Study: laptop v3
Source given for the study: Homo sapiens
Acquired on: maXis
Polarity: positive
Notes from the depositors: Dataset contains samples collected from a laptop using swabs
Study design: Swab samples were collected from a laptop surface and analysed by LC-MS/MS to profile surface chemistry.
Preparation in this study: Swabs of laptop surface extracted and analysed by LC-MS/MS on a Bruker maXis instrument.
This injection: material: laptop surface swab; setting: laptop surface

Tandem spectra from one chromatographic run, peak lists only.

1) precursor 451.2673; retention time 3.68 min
149.0583=17% 173.0950=16% 181.0485=16% 211.0950=17% 309.1606=16% 433.2577=19% 434.2588=21% 435.2674=26% 449.2454=19% 451.2619=100%

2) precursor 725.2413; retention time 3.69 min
107.0471=9% 143.0913=9% 161.0948=10% 181.0511=11% 191.0804=9% 211.0793=10% 249.1472=9% 379.2097=9% 383.1794=12% 725.2429=100%

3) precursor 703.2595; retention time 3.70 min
137.0578=22% 161.1016=20% 163.0733=25% 167.0696=21% 177.0865=21% 181.0489=100% 219.1029=26% 295.1014=21% 335.1768=19% 393.2376=18%

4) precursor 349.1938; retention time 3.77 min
105.0689=18% 107.0508=14% 133.0977=16% 145.0637=20% 148.0395=16% 261.1462=20% 331.1764=14% 333.2032=20% 347.1842=23% 349.1967=100%

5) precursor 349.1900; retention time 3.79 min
69.0479=51% 95.0824=78% 105.0343=53% 107.0465=72% 111.0868=64% 173.0537=56% 293.1321=84% 293.1751=100% 333.1998=53% 347.1408=53%

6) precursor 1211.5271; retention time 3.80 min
615.2362=6% 617.2585=100% 618.2595=35% 619.2570=11% 620.2766=5%

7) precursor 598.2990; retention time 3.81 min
107.0517=15% 124.9995=23% 173.0609=8% 181.0471=8% 184.0735=100% 185.0832=12% 205.0767=9% 595.3488=16% 596.3509=8% 598.3035=9%

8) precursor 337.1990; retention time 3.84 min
125.0923=12% 146.0141=9% 174.0175=8% 187.1022=8% 207.1375=8% 209.0852=8% 308.3746=8% 321.1621=7% 335.1827=15% 337.1989=100%

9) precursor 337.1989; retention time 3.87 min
91.0597=17% 121.0620=22% 129.0662=23% 143.0830=17% 144.0717=18% 153.0599=17% 165.0890=18% 193.0561=22% 335.1795=70% 337.1984=100%

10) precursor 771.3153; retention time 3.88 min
133.1004=27% 169.1008=23% 175.1138=22% 183.1188=30% 191.1085=24% 195.1071=20% 362.2097=20% 403.1882=19% 769.4308=24% 771.3189=100%

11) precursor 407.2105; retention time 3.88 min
130.0848=46% 154.0950=43% 171.1128=52% 233.1176=92% 252.1311=100% 293.1335=50% 389.1894=48% 391.2123=48% 405.1873=84% 405.2350=95%

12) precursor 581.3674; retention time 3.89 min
135.0765=11% 181.0466=12% 184.0728=47% 216.1225=14% 267.1602=15% 285.1142=15% 311.1402=10% 335.1780=16% 579.3436=50% 581.3661=100%
